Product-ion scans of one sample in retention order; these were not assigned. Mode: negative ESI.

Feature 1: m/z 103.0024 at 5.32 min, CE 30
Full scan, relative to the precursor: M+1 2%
59.0125 ... 100 | 103.0025 ... 7

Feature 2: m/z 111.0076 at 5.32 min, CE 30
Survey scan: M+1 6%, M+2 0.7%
55.0176 ... 28 | 83.0126 ... 100
111.0078 ... 15

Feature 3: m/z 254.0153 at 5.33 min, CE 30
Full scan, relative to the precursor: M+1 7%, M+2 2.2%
61.9870 ... 100

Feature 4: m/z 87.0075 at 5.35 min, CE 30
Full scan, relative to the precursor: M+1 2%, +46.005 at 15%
65.2565 ... 5 | 87.0075 ... 100

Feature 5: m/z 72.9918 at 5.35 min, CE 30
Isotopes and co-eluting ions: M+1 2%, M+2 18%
50.7327 ... 5 | 70.5412 ... 4
72.9918 ... 100

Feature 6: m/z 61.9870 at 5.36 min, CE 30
61.9870 ... 100

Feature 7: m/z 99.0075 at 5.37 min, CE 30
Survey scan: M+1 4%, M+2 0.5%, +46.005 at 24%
53.0020 ... 4 | 71.0125 ... 100
99.0077 ... 12

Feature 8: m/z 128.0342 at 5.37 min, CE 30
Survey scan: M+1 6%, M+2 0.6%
82.0287 ... 1 | 86.1399 ... 1
86.7362 ... 1 | 128.0342 ... 100

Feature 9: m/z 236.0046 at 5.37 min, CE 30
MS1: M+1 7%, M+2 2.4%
61.9870 ... 100 | 142.9977 ... 10

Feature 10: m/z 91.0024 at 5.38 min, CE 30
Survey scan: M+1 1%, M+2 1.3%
65.5851 ... 91 | 86.0688 ... 100

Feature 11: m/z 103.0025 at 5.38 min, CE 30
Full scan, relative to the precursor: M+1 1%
59.0125 ... 100

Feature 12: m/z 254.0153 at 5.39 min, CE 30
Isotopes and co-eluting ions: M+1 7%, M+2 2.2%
61.9870 ... 100

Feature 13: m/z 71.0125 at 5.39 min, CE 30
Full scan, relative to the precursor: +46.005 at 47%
53.0019 ... 11 | 68.9969 ... 4
71.0126 ... 100

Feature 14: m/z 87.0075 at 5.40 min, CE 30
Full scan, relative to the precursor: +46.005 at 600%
63.0173 ... 8 | 75.5053 ... 8
87.0076 ... 100

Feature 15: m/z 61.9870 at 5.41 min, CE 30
61.9870 ... 100

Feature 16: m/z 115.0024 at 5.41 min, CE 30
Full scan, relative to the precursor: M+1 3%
53.2274 ... 7 | 55.5401 ... 8
56.4438 ... 7 | 71.0126 ... 100

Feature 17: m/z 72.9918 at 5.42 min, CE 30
56.7915 ... 4 | 59.8637 ... 3
60.8933 ... 4 | 70.6399 ... 3
72.9918 ... 100

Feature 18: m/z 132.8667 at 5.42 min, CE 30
71.0126 ... 60 | 72.9918 ... 14
89.0233 ... 9 | 115.0026 ... 100
132.8669 ... 36

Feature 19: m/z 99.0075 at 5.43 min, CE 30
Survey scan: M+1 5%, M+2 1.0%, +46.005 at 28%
71.0126 ... 100 | 99.0074 ... 12

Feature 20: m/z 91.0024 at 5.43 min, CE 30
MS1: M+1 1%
50.0537 ... 90 | 51.9875 ... 92
52.0073 ... 91 | 54.9303 ... 81
63.9257 ... 90 | 64.0812 ... 100
65.9620 ... 90 | 72.1069 ... 87

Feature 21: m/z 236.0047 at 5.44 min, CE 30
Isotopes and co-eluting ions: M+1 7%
61.9870 ... 100 | 142.9975 ... 10

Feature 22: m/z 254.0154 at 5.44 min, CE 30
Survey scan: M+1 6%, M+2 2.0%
61.9870 ... 100

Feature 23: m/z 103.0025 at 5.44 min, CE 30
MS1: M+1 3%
59.0125 ... 100

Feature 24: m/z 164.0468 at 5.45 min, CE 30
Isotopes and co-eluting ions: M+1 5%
121.0284 ... 22 | 149.0235 ... 100
164.0470 ... 6

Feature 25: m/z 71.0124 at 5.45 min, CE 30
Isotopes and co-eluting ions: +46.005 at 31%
51.5862 ... 2 | 53.0019 ... 10
58.5663 ... 1 | 68.9972 ... 2
71.0126 ... 100

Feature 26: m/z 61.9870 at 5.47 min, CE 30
61.9870 ... 100

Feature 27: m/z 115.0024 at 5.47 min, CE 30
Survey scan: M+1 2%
60.4605 ... 4 | 61.3722 ... 4
71.0126 ... 100 | 75.3554 ... 4
87.0073 ... 5 | 89.1345 ... 4
97.3321 ... 4 | 115.0025 ... 7

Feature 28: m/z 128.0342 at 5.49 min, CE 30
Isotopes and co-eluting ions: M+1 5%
82.0287 ... 1 | 128.0343 ... 100

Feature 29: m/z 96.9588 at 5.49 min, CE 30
79.9561 ... 6 | 96.9589 ... 100

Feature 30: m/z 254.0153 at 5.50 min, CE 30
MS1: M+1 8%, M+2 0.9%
61.9870 ... 100

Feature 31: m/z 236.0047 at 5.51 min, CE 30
61.9870 ... 100 | 142.9978 ... 9
212.9393 ... 6

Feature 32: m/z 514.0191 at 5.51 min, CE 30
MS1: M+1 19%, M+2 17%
95.9510 ... 9 | 96.9589 ... 57
192.0517 ... 91 | 241.0018 ... 41
259.0132 ... 40 | 274.9904 ... 4
434.0626 ... 100

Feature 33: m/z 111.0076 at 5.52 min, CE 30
55.0176 ... 27 | 60.8871 ... 4
83.0126 ... 100 | 111.0077 ... 18

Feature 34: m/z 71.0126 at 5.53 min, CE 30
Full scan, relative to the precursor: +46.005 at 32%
50.4174 ... 2 | 50.6651 ... 2
53.0019 ... 4 | 68.9971 ... 2
71.0126 ... 100

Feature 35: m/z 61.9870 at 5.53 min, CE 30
61.9870 ... 100

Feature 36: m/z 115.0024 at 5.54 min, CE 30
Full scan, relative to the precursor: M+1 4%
59.0126 ... 5 | 71.0126 ... 100
115.0030 ... 8

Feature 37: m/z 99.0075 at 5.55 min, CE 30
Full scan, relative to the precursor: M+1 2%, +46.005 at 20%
71.0126 ... 100 | 99.0074 ... 10

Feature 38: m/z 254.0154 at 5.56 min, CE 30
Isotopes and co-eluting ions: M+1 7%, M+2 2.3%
61.9870 ... 100

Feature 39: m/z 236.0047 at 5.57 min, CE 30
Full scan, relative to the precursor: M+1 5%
61.9870 ... 100 | 142.9975 ... 10

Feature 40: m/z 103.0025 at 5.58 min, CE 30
55.0859 ... 4 | 59.0126 ... 100
90.7875 ... 4 | 103.0027 ... 5

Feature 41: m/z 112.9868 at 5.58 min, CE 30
54.5945 ... 81 | 65.6111 ... 81
68.9946 ... 95 | 79.2736 ... 100

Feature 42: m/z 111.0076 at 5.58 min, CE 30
55.0177 ... 28 | 56.0124 ... 3
83.0126 ... 100 | 111.0075 ... 18

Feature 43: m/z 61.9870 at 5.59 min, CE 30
61.9870 ... 100

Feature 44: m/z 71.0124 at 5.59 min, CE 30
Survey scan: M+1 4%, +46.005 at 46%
52.7489 ... 1 | 53.0020 ... 12
68.9971 ... 3 | 71.0126 ... 100

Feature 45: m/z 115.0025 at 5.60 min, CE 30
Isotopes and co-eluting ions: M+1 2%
53.9934 ... 6 | 71.0127 ... 100
77.3094 ... 6 | 93.1420 ... 6

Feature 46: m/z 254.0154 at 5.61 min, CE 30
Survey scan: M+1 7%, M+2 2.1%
61.9870 ... 100

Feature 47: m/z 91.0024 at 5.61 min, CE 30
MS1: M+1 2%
60.2441 ... 91 | 73.6868 ... 79
76.7561 ... 93 | 77.5847 ... 100

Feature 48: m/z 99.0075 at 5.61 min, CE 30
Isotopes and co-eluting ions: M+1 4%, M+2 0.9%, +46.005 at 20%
71.0126 ... 100 | 99.0075 ... 12

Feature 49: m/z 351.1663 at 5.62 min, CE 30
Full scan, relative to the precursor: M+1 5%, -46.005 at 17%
137.0151 ... 26 | 185.8855 ... 25
189.0666 ... 100 | 247.9258 ... 22
263.9084 ... 23

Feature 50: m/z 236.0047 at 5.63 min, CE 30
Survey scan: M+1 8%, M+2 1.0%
61.9870 ... 100 | 142.9977 ... 9

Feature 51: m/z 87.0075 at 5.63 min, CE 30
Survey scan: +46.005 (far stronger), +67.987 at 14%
51.2441 ... 12 | 65.2519 ... 11
78.5346 ... 11 | 87.0076 ... 100

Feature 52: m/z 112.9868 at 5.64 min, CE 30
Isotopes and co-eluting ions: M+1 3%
50.9594 ... 50 | 68.9943 ... 100
72.9916 ... 63 | 85.0284 ... 65

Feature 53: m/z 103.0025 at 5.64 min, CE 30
59.0126 ... 100 | 75.6578 ... 6
79.5223 ... 5 | 93.3891 ... 5

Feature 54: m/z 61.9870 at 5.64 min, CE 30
61.9870 ... 100

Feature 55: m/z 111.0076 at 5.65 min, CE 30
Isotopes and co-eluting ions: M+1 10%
55.0176 ... 18 | 83.0126 ... 100
111.0078 ... 20

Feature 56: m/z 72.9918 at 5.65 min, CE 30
54.4444 ... 4 | 56.3341 ... 4
56.7294 ... 5 | 72.9918 ... 100

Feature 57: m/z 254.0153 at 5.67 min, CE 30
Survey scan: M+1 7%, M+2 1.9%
61.9870 ... 100

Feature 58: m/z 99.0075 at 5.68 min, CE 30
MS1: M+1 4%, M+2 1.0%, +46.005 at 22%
71.0125 ... 100 | 99.0078 ... 12

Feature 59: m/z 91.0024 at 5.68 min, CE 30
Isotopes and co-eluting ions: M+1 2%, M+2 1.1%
50.7517 ... 100 | 51.8900 ... 99
74.0458 ... 95

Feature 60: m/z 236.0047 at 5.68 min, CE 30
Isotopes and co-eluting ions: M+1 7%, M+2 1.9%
61.9871 ... 100 | 142.9977 ... 11

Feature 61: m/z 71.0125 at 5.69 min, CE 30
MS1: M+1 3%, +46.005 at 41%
53.0019 ... 13 | 61.0405 ... 1
68.9971 ... 3 | 71.0126 ... 100

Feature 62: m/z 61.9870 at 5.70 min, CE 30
61.9870 ... 100

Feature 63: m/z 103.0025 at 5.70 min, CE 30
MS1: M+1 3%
59.0126 ... 100 | 88.3234 ... 5

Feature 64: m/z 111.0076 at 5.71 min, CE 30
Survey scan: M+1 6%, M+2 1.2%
55.0177 ... 18 | 65.8239 ... 4
75.1291 ... 4 | 83.0126 ... 100
111.0077 ... 23

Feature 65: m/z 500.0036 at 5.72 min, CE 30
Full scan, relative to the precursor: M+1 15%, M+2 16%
74.9897 ... 5 | 95.9510 ... 6
96.9589 ... 50 | 125.8722 ... 5
160.8415 ... 5 | 168.8910 ... 7
178.0359 ... 74 | 241.0024 ... 48
259.0132 ... 41 | 274.9906 ... 6
420.0467 ... 100 | 463.9384 ... 7

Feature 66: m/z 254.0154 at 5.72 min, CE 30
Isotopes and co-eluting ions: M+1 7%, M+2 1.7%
61.9870 ... 100

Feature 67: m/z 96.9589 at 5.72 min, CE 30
78.9577 ... 1 | 79.9561 ... 6
96.9589 ... 100

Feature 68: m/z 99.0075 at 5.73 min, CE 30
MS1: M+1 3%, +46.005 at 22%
71.0126 ... 100 | 76.0719 ... 4
81.9520 ... 12 | 99.0076 ... 6

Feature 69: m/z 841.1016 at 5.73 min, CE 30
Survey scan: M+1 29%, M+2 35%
74.9897 ... 14 | 79.9561 ... 5
95.9511 ... 17 | 96.9589 ... 60
178.0359 ... 23 | 241.0023 ... 10
259.0130 ... 10 | 274.9912 ... 3
420.0466 ... 100

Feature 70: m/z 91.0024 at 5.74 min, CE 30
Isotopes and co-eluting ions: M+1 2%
65.4612 ... 100 | 83.4796 ... 89

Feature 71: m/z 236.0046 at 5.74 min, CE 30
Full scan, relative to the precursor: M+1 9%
61.9871 ... 100 | 142.9976 ... 10

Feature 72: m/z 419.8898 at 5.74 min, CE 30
74.9897 ... 34 | 79.9561 ... 11
95.9511 ... 38 | 96.9589 ... 100
178.0359 ... 5 | 259.0132 ... 5

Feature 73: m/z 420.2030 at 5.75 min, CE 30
74.9897 ... 27 | 79.9561 ... 10
95.9511 ... 34 | 96.9589 ... 100
178.0358 ... 6 | 259.0129 ... 5

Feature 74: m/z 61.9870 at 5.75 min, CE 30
61.9870 ... 100

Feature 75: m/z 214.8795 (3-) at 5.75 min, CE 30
61.9871 ... 6 | 122.8931 ... 50
168.8863 ... 26 | 186.8971 ... 100
214.8794 ... 4 | 217.3457 ... 3

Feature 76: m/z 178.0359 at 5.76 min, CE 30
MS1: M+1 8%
130.0323 ... 4 | 134.0606 ... 2
141.8674 ... 2 | 161.8595 ... 2
178.0361 ... 100

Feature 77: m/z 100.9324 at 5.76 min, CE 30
59.0126 ... 5 | 91.8631 ... 3
100.9324 ... 100

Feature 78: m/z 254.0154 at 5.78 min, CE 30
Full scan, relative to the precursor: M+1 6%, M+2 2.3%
61.9871 ... 100

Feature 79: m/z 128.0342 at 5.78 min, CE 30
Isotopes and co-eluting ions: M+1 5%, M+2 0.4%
82.0281 ... 1 | 128.0342 ... 100

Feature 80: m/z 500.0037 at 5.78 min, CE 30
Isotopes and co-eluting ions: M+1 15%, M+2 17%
74.9898 ... 6 | 96.9590 ... 56
178.0360 ... 80 | 241.0025 ... 40
259.0135 ... 38 | 274.9901 ... 6
420.0467 ... 100

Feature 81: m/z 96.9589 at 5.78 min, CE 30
78.9578 ... 2 | 79.9561 ... 5
96.9589 ... 100

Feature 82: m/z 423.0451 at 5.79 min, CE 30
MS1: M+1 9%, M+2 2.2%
74.9897 ... 32 | 76.9855 ... 14
79.9561 ... 11 | 81.9518 ... 5
95.9511 ... 38 | 96.9589 ... 100
97.9471 ... 17 | 97.9579 ... 6
98.9546 ... 46 | 98.9629 ... 8
423.0464 ... 81

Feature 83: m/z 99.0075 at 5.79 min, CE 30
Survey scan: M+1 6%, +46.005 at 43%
53.0020 ... 4 | 71.0125 ... 100
99.0075 ... 11

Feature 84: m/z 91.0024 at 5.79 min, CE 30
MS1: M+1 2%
51.1416 ... 78 | 61.4207 ... 78
81.9481 ... 100

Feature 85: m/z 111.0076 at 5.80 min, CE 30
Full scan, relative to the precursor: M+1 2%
55.0175 ... 27 | 83.0126 ... 100
111.0077 ... 18

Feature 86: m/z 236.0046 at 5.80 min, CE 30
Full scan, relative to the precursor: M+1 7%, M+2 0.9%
61.9870 ... 100 | 142.9976 ... 10

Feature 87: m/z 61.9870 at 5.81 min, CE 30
61.9870 ... 100

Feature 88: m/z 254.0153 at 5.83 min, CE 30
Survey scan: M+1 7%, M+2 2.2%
61.9870 ... 100

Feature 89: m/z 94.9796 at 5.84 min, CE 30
76.9688 ... 2 | 79.9561 ... 64
94.9796 ... 100

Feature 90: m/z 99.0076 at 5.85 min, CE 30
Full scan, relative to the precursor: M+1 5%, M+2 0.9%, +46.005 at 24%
53.0020 ... 3 | 71.0126 ... 100
99.0074 ... 13

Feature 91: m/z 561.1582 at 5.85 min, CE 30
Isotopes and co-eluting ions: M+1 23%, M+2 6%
61.9870 ... 100

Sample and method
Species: Arabidopsis thaliana
MS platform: Thermo Q Exactive HF hybrid Orbitrap
Preparation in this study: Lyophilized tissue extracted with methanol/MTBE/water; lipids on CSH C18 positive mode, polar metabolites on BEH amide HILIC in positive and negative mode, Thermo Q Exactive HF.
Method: HILIC amide, negative mode
Material: plant tissue
Study: Arabidopsis Nit1 knockout metabolomics
Repository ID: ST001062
